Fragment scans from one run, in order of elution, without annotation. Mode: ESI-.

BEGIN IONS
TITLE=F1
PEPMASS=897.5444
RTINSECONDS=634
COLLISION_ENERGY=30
302.824 999
302.845 466
648.626 332
550.658 321
707.695 299
589.320 286
261.110 256
239.243 254
68.024 253
88.867 243
END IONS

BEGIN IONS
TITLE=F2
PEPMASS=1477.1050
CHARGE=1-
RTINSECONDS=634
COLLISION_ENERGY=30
281.249 999
282.252 303
302.837 111
302.817 66
701.961 52
701.897 43
786.778 41
577.126 37
584.125 37
323.813 36
663.132 36
560.899 35
534.039 34
729.954 34
264.280 33
481.419 33
876.826 33
106.943 29
END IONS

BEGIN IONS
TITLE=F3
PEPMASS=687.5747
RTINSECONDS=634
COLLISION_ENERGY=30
168.042 999
78.958 329
302.840 47
302.818 25
END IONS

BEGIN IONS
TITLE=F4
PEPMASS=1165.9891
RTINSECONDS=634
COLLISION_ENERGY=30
302.819 999
302.842 932
388.048 304
312.133 294
424.875 284
853.767 276
501.775 274
158.993 265
160.901 261
221.271 259
97.999 250
192.849 243
END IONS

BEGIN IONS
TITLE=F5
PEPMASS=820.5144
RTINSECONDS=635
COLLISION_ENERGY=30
269.248 999
302.838 483
701.630 404
62.057 342
585.136 322
411.168 311
585.455 287
351.693 278
383.667 273
116.980 269
61.084 263
297.356 258
474.120 250
253.208 241
210.884 239
63.023 228
END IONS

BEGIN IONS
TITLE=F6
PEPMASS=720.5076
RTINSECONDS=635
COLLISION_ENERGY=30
214.932 999
302.834 310
479.157 309
92.107 301
613.224 298
392.981 295
263.230 290
498.562 290
316.262 287
159.099 286
661.237 286
214.944 285
704.831 274
225.994 274
169.860 271
85.989 269
86.089 264
61.032 257
104.966 246
END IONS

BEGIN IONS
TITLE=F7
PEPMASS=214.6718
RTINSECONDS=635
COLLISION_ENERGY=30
59.013 999
96.100 825
131.921 736
101.100 723
END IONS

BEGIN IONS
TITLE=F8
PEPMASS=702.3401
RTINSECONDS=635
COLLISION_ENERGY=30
302.839 999
302.818 679
62.053 580
620.140 495
239.203 437
528.556 420
593.478 394
253.218 390
400.903 388
636.931 378
544.864 368
510.411 368
606.658 363
574.581 351
559.087 343
393.771 334
341.058 328
106.047 322
66.899 320
END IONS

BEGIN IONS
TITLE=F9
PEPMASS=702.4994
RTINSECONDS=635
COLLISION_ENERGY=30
302.837 999
253.217 539
241.218 344
239.201 335
255.234 320
62.052 319
622.333 301
373.888 295
630.201 284
227.199 265
444.961 254
235.153 249
426.922 245
72.064 241
446.194 226
END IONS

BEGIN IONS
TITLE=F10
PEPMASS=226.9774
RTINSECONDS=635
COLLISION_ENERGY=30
112.984 999
68.995 112
158.978 45
121.084 41
61.998 41
END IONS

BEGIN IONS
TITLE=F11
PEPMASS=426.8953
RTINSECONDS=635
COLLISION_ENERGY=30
214.930 999
214.943 543
321.101 384
329.352 370
129.076 330
60.091 317
181.169 304
262.884 299
238.781 271
END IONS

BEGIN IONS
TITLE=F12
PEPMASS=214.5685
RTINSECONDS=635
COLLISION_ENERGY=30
68.935 999
208.826 923
94.123 835
END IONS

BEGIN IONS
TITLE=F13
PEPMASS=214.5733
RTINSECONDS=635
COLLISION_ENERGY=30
79.975 999
158.016 967
103.859 938
154.811 929
81.028 922
101.914 885
69.069 845
END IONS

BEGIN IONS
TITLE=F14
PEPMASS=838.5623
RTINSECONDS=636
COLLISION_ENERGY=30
303.232 999
302.839 989
302.818 648
702.865 592
267.233 489
350.124 377
708.592 360
320.158 357
488.048 332
589.973 321
623.035 311
260.883 304
END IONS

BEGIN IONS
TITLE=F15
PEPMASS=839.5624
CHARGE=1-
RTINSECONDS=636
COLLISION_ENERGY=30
302.829 999
715.418 256
432.099 134
255.713 125
131.022 124
115.989 122
119.098 122
173.840 115
END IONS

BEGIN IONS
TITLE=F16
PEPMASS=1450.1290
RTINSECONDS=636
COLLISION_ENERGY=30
687.544 999
168.042 103
302.833 94
687.485 25
171.134 25
402.773 23
332.057 23
103.121 22
END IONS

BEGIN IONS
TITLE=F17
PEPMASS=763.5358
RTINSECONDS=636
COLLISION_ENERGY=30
302.835 999
281.248 849
239.201 584
282.251 475
240.205 452
253.217 407
255.232 353
301.218 337
62.064 321
302.220 306
62.923 277
239.279 274
752.053 266
335.781 244
354.020 241
109.016 240
276.963 236
74.054 209
END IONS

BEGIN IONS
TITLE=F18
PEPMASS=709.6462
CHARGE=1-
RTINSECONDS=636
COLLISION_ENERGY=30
302.832 999
62.081 321
702.932 319
683.469 243
312.741 210
224.844 201
152.830 200
132.173 194
258.721 189
260.200 189
113.990 180
77.944 174
END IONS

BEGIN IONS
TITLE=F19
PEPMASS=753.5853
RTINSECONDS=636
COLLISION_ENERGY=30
241.217 999
302.828 887
288.292 470
702.159 416
62.061 341
377.211 285
713.323 251
152.995 246
561.295 237
694.637 224
275.898 222
435.181 221
228.001 221
84.096 217
67.942 212
343.892 210
END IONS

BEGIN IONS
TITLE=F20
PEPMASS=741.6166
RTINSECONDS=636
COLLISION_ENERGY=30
288.292 999
289.296 781
241.217 463
302.828 233
242.220 217
152.995 117
277.218 80
702.131 68
171.005 58
279.303 56
157.061 50
147.877 49
END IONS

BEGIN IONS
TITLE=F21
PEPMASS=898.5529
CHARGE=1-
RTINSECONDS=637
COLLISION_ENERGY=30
302.839 999
302.818 440
715.516 420
162.096 222
710.715 205
304.237 205
241.130 204
319.334 201
235.023 192
729.679 187
134.937 173
171.035 164
END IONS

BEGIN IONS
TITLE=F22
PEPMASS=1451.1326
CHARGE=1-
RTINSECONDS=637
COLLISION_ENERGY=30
687.544 999
688.548 982
168.042 268
302.836 188
715.625 60
1378.643 39
675.809 35
1437.818 35
169.046 33
163.962 31
852.658 31
799.851 31
208.913 30
452.654 29
508.011 28
123.992 28
306.010 26
299.084 25
END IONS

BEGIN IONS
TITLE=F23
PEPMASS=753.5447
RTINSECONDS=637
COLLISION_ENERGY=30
302.822 999
241.217 752
302.842 667
701.723 539
62.061 489
701.793 408
391.315 404
288.293 361
377.209 342
722.891 342
175.890 312
72.928 302
END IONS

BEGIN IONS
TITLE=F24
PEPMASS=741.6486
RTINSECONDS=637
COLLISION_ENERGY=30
288.292 999
289.296 755
241.217 426
242.221 272
152.995 106
302.838 82
171.006 77
701.540 56
277.218 52
727.511 49
727.633 48
484.211 45
442.490 44
56.024 44
62.050 44
104.060 44
398.220 43
560.515 43
380.451 41
453.100 41
569.930 41
78.958 40
END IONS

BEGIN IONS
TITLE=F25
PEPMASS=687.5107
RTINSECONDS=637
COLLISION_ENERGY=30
168.042 999
78.958 322
302.828 44
END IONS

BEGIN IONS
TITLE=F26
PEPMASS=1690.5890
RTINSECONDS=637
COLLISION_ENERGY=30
302.823 999
302.843 567
407.834 446
1128.794 416
919.185 401
967.234 389
1124.745 386
117.922 383
318.286 351
639.933 349
153.055 344
224.804 341
440.218 341
308.242 334
175.146 329
290.543 329
509.336 316
128.634 311
193.233 309
183.848 294
143.137 294
END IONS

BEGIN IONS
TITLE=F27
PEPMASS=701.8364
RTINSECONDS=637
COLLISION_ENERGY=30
302.837 999
302.817 650
132.136 447
395.068 384
62.053 379
477.176 359
352.904 349
448.169 345
205.876 338
142.089 330
317.853 319
62.057 317
122.892 317
143.998 312
300.920 311
END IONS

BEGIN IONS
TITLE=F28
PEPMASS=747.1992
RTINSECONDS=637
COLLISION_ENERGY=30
687.544 999
168.042 657
78.958 130
302.826 27
END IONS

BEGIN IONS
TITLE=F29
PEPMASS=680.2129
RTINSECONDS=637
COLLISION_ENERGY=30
302.822 999
62.061 599
547.570 399
126.038 336
175.078 329
END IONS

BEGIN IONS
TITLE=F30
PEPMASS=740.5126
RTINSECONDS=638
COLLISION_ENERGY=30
288.292 999
241.217 414
152.995 78
277.217 39
171.006 32
287.286 23
469.257 21
END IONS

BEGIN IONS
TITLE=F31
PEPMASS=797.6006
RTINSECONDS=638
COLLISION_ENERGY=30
112.984 999
68.995 427
302.831 415
702.598 154
62.072 130
399.944 116
550.183 110
512.779 110
399.762 109
563.412 104
238.287 100
246.096 97
86.957 96
END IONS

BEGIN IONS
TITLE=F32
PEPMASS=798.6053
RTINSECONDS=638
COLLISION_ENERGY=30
112.985 999
302.827 917
275.016 256
581.758 249
390.696 247
73.883 244
733.133 241
62.072 237
647.819 232
586.829 221
472.033 219
478.584 217
438.100 212
66.041 210
272.052 205
454.178 199
206.941 179
END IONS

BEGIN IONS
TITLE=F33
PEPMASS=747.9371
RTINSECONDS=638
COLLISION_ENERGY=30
687.544 999
168.042 790
78.958 217
688.549 135
302.830 34
122.984 25
END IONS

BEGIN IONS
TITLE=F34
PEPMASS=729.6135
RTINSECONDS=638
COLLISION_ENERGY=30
302.826 999
716.887 269
716.954 242
440.923 148
467.838 142
549.614 139
129.846 133
268.968 132
194.065 128
437.907 127
309.273 119
172.200 111
165.949 109
END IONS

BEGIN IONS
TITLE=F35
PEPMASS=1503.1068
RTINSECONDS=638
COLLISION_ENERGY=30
687.544 999
302.824 772
702.405 393
908.504 320
202.876 308
188.241 295
313.421 294
563.032 283
176.196 277
447.625 274
125.855 274
137.242 270
171.368 261
105.535 257
112.534 257
235.435 251
129.099 251
148.703 250
183.111 242
104.586 238
104.534 234
END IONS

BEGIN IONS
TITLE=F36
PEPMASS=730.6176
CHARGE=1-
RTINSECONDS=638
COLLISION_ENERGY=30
302.822 999
553.606 782
302.838 777
194.824 760
221.917 720
63.094 714
72.981 681
62.010 670
336.720 647
101.010 644
END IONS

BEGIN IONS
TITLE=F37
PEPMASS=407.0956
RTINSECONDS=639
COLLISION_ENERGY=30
302.837 999
241.262 181
197.185 169
64.954 166
193.121 163
50.944 162
195.981 159
END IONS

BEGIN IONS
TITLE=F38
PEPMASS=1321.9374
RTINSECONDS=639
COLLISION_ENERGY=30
302.821 999
302.845 549
711.391 453
882.398 254
360.873 208
277.045 197
179.779 193
277.028 193
123.873 188
218.950 183
END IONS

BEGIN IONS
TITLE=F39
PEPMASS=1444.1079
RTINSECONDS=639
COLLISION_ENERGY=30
288.293 999
289.296 283
214.935 274
241.217 273
604.177 139
740.543 113
741.549 108
1126.296 94
652.765 93
301.903 87
759.311 83
185.137 81
399.743 79
274.987 78
453.503 77
537.680 75
END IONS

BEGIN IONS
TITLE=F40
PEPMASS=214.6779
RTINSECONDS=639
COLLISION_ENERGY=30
62.063 999
99.136 739
88.868 735
120.100 663
84.985 651
75.965 649
74.909 645
END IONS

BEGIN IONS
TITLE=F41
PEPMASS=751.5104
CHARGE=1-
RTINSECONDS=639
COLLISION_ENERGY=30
303.233 999
304.237 742
267.233 604
302.820 565
268.236 515
227.201 438
302.839 434
368.328 262
256.063 245
98.076 240
233.085 236
END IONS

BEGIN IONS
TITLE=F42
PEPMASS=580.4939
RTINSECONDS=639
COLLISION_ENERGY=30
302.840 999
302.820 966
303.742 636
62.029 621
530.353 592
528.620 557
112.878 528
203.776 511
END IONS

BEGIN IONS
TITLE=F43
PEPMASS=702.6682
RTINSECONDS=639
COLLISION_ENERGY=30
302.834 999
253.217 403
385.838 284
332.690 260
348.229 248
79.107 243
178.006 235
277.948 219
359.226 213
END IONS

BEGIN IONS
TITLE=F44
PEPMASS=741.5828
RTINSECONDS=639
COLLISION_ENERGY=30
288.292 999
289.296 900
241.217 482
242.221 271
152.995 160
302.824 96
171.006 64
470.259 55
702.178 36
278.221 27
550.287 25
96.106 23
175.962 22
78.958 22
136.088 22
185.203 22
79.034 21
91.029 20
END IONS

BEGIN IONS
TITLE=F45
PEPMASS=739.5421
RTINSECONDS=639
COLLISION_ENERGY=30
287.286 999
241.217 390
302.827 344
278.221 154
702.101 141
62.056 137
277.217 133
369.954 118
380.674 105
408.464 102
53.957 101
535.138 100
340.653 96
401.418 90
372.149 86
177.215 85
65.904 79
98.128 79
END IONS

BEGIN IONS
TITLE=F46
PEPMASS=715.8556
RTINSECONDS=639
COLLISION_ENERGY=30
210.936 999
210.949 358
251.202 182
302.840 179
645.468 178
302.824 175
569.172 151
210.958 136
204.193 136
62.017 134
378.368 125
63.091 124
258.822 124
END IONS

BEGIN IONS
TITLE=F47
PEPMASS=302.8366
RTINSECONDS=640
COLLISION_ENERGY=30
62.075 999
149.914 834
288.048 829
175.095 754
236.270 739
85.096 736
187.821 703
119.838 681
178.893 614
END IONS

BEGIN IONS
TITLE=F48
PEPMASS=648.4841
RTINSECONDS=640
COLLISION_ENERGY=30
112.984 999
302.826 695
68.995 581
302.845 291
395.467 235
354.829 230
468.353 210
88.876 208
104.860 206
141.852 201
138.909 198
70.000 181
200.782 179
END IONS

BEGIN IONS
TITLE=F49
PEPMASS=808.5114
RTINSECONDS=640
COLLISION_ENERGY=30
283.264 999
152.995 523
78.958 224
288.293 163
301.217 154
302.821 138
419.256 133
437.267 124
255.232 121
302.841 118
702.117 108
62.063 102
557.053 86
610.044 83
546.971 80
667.649 75
711.703 74
277.166 74
589.008 73
292.956 72
405.214 69
367.254 64
END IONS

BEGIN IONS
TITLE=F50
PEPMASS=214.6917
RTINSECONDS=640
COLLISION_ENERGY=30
202.612 999
62.762 949
54.583 904
144.657 842
90.578 824
53.101 819
160.885 814
55.009 753
86.382 748
114.225 748
203.608 724
END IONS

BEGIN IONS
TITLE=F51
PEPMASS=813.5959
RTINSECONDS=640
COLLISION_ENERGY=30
112.985 999
302.840 410
62.089 265
703.278 252
492.413 194
68.995 188
311.662 187
366.123 177
74.987 175
316.041 175
290.934 172
206.839 170
308.696 165
437.682 162
277.859 160
239.979 158
END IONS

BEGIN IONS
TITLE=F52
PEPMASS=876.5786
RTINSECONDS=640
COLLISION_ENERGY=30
302.838 999
281.248 547
703.306 419
62.087 343
265.333 298
332.689 288
825.657 268
479.569 245
377.045 235
END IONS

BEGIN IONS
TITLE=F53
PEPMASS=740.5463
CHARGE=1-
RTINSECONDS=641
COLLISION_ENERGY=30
288.292 999
241.217 375
152.995 76
171.005 27
END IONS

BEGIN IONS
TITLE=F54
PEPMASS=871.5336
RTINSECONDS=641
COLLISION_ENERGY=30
302.831 999
702.458 386
619.695 282
303.233 270
62.069 255
805.482 236
426.724 223
401.097 223
84.024 206
138.164 204
294.678 204
END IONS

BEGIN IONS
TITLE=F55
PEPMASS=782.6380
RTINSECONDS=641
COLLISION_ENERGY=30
302.822 999
302.843 454
168.042 397
722.616 305
717.366 290
139.884 212
480.231 200
572.821 195
690.847 195
441.923 179
289.797 177
717.294 175
400.887 169
615.767 169
377.297 164
END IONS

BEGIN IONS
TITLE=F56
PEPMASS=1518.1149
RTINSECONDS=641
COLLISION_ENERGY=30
687.542 999
112.985 987
302.821 563
302.842 290
702.264 272
857.813 224
370.289 218
1049.884 218
1310.212 214
744.035 203
235.167 201
528.763 199
104.783 197
143.052 180
138.172 174
143.044 174
118.455 172
END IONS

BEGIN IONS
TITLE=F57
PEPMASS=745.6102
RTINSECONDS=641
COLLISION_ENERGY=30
302.840 999
302.819 742
702.198 504
210.963 477
425.654 471
673.322 422
515.437 402
378.070 375
73.897 370
112.975 349
136.026 346
END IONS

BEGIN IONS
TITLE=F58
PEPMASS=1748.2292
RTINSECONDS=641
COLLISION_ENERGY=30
302.837 999
705.462 410
1250.832 248
1522.509 234
512.064 225
289.380 216
705.706 213
325.424 213
178.016 208
132.704 206
455.809 201
172.168 196
190.712 192
231.427 188
176.600 180
154.157 178
END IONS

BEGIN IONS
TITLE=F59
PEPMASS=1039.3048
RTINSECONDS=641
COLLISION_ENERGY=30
212.956 999
212.969 787
295.698 362
295.886 341
302.838 331
482.318 331
582.520 324
319.380 309
530.617 302
153.842 286
538.611 284
557.458 281
78.993 244
END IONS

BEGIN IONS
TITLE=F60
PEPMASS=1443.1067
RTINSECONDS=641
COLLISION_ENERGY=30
288.293 999
241.217 320
740.543 193
302.826 172
506.119 67
464.559 54
1124.207 54
568.791 51
390.073 51
152.995 49
302.843 49
258.025 44
END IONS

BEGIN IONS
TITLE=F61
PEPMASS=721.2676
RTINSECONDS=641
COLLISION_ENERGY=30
302.825 999
62.056 414
152.995 386
509.434 373
333.217 351
344.296 344
397.211 338
84.063 311
68.910 310
147.996 305
73.019 298
66.975 278
119.150 277
END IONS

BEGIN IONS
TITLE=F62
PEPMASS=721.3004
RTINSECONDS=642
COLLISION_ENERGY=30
212.965 999
302.824 201
608.920 179
531.884 176
535.284 173
424.433 170
284.232 169
480.339 165
END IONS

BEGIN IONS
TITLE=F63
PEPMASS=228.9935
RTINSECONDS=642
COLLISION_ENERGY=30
112.984 999
182.988 513
132.991 103
80.977 65
68.995 64
54.911 58
END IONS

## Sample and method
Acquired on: Thermo Q Exactive HF-X Orbitrap
Run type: pooled QC
Method: data-dependent MS2, negative mode
This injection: chromatography: Reversed phase; Thermo Accucore C30 (150 x 2.1mm,2.6um); material: Hep3B Cells
Data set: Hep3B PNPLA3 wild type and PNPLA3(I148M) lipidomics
